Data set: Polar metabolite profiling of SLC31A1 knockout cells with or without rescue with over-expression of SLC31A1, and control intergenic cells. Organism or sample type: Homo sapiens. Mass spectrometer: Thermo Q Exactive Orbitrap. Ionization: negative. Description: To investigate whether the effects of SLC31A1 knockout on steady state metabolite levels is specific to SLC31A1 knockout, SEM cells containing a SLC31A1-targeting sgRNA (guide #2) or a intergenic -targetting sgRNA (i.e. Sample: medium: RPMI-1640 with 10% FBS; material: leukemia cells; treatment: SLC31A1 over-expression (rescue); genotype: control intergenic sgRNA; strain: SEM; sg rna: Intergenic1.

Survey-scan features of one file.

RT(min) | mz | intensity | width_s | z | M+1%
7.98 | 99.926 | 3.2e5 | 32 | - | -
8.01 | 394.939 | 3.8e6 | 5 | 1 | 13
8.01 | 297.912 | 3.3e6 | 30 | 1 | 14
8.01 | 394.945 | 3.3e6 | 6 | - | -
8.01 | 76.970 | 3.1e6 | 32 | - | -
8.01 | 229.986 | 3.0e6 | 3 | 1 | 11
8.01 | 276.987 | 2.5e6 | 4 | - | -
8.01 | 172.958 | 2.3e6 | 40 | - | -
8.01 | 95.980 | 2.0e6 | 59 | - | -
8.01 | 275.022 | 1.6e6 | 3 | - | -
8.01 | 248.046 | 1.4e6 | 11 | - | -
8.01 | 426.955 | 1.4e6 | 24 | - | -
8.01 | 394.931 | 1.3e6 | 9 | - | -
8.01 | 492.897 | 1.2e6 | 24 | 1 | 12
8.01 | 247.027 | 1.2e6 | 15 | - | -
8.01 | 277.944 | 1.2e6 | 23 | 1 | 9
8.01 | 110.991 | 9.6e5 | 6 | - | -
8.01 | 398.968 | 8.8e5 | 3 | - | -
8.01 | 277.996 | 8.3e5 | 3 | - | -
8.01 | 812.920 | 8.0e5 | 6 | - | -
8.01 | 87.885 | 7.4e5 | 11 | - | -
8.01 | 154.947 | 7.2e5 | 45 | - | -
8.01 | 394.924 | 6.5e5 | 8 | - | -
8.01 | 308.991 | 6.3e5 | 3 | - | -
8.01 | 758.967 | 6.0e5 | 6 | - | -
8.01 | 303.975 | 5.9e5 | 3 | - | -
8.01 | 232.925 | 5.7e5 | 3 | - | -
8.01 | 87.883 | 5.6e5 | 11 | - | -
8.01 | 321.986 | 5.4e5 | 3 | - | -
8.01 | 273.977 | 5.3e5 | 3 | - | -
8.01 | 153.990 | 5.3e5 | 16 | - | -
8.01 | 151.981 | 5.2e5 | 11 | - | -
8.01 | 154.996 | 4.9e5 | 6 | - | -
8.01 | 275.980 | 4.8e5 | 4 | - | -
8.01 | 395.171 | 4.4e5 | 8 | - | -
8.01 | 197.977 | 4.0e5 | 6 | - | -
8.01 | 261.981 | 3.9e5 | 3 | - | -
8.01 | 306.967 | 3.9e5 | 5 | - | -
8.01 | 261.996 | 3.9e5 | 3 | - | -
8.01 | 555.998 | 3.8e5 | 16 | - | -
8.01 | 253.093 | 3.7e5 | 18 | - | -
8.01 | 170.998 | 3.3e5 | 13 | - | -
8.04 | 272.883 | 3.8e6 | 16 | - | -
8.04 | 96.978 | 1.2e6 | 32 | - | -
8.04 | 289.961 | 1.1e6 | 24 | - | -
8.04 | 394.987 | 7.8e5 | 10 | - | -
8.04 | 403.556 | 7.2e5 | 17 | - | -
8.04 | 196.903 | 5.9e5 | 22 | - | -
8.04 | 295.885 | 4.2e5 | 11 | - | -
8.04 | 217.035 | 3.8e5 | 18 | - | -
8.04 | 274.881 | 3.8e5 | 13 | - | -
8.04 | 167.994 | 3.1e5 | 30 | - | -
8.06 | 195.906 | 2.0e6 | 24 | - | -
8.06 | 88.004 | 2.0e6 | 29 | - | -
8.06 | 192.911 | 7.1e5 | 19 | - | -
8.06 | 808.120 | 6.6e5 | 19 | - | -
8.06 | 316.981 | 4.6e5 | 13 | - | -
8.09 | 323.079 | 9.3e5 | 10 | 1 | 18
8.09 | 460.961 | 8.7e5 | 26 | 1 | 20
8.09 | 162.041 | 5.0e5 | 45 | - | -
8.09 | 248.014 | 4.6e5 | 12 | - | -
8.09 | 143.916 | 4.1e5 | 16 | - | -
8.09 | 127.999 | 3.8e5 | 26 | - | -
8.09 | 288.055 | 3.3e5 | 8 | - | -
8.11 | 239.004 | 8.4e5 | 11 | - | -
8.12 | 273.883 | 6.8e5 | 18 | - | -
8.12 | 102.056 | 6.1e5 | 24 | - | -
8.12 | 216.854 | 4.4e5 | 29 | - | -
8.12 | 117.929 | 4.3e5 | 61 | - | -
8.12 | 154.996 | 3.9e5 | 14 | - | -
8.12 | 151.997 | 3.7e5 | 27 | - | -
8.12 | 561.988 | 3.6e5 | 11 | - | -
8.12 | 234.062 | 3.3e5 | 20 | - | -
8.12 | 108.000 | 3.2e5 | 43 | - | -
8.14 | 287.052 | 1.7e6 | 22 | - | -
8.14 | 402.992 | 5.7e5 | 18 | 1 | 19
8.14 | 232.925 | 4.3e5 | 3 | - | -
8.14 | 197.977 | 4.3e5 | 11 | - | -
8.17 | 229.959 | 7.7e5 | 19 | - | -
8.17 | 187.025 | 4.6e5 | 22 | - | -
8.17 | 314.966 | 3.6e5 | 8 | - | -
8.20 | 351.074 | 8.8e5 | 9 | 1 | 17
8.20 | 245.971 | 4.7e5 | 21 | - | -
8.20 | 198.954 | 4.7e5 | 35 | - | -
8.20 | 594.963 | 3.7e5 | 11 | - | -
8.20 | 336.075 | 3.6e5 | 10 | - | -
8.22 | 154.015 | 1.9e6 | 41 | - | -
8.22 | 344.977 | 1.2e6 | 11 | 1 | 11
8.22 | 111.020 | 8.6e5 | 24 | - | -
8.22 | 395.063 | 3.4e5 | 11 | - | -
8.22 | 361.058 | 3.1e5 | 8 | - | -
8.24 | 362.054 | 8.7e5 | 10 | 1 | 14
8.25 | 349.014 | 1.2e6 | 13 | 1 | 23
8.27 | 593.961 | 9.1e5 | 16 | - | -
8.28 | 204.051 | 1.5e6 | 26 | - | -
8.28 | 222.062 | 1.1e6 | 10 | - | -
8.28 | 245.947 | 7.9e5 | 13 | - | -
8.28 | 328.014 | 6.9e5 | 14 | 1 | 11
8.28 | 305.025 | 6.4e5 | 16 | - | -
8.28 | 266.002 | 3.2e5 | 13 | - | -
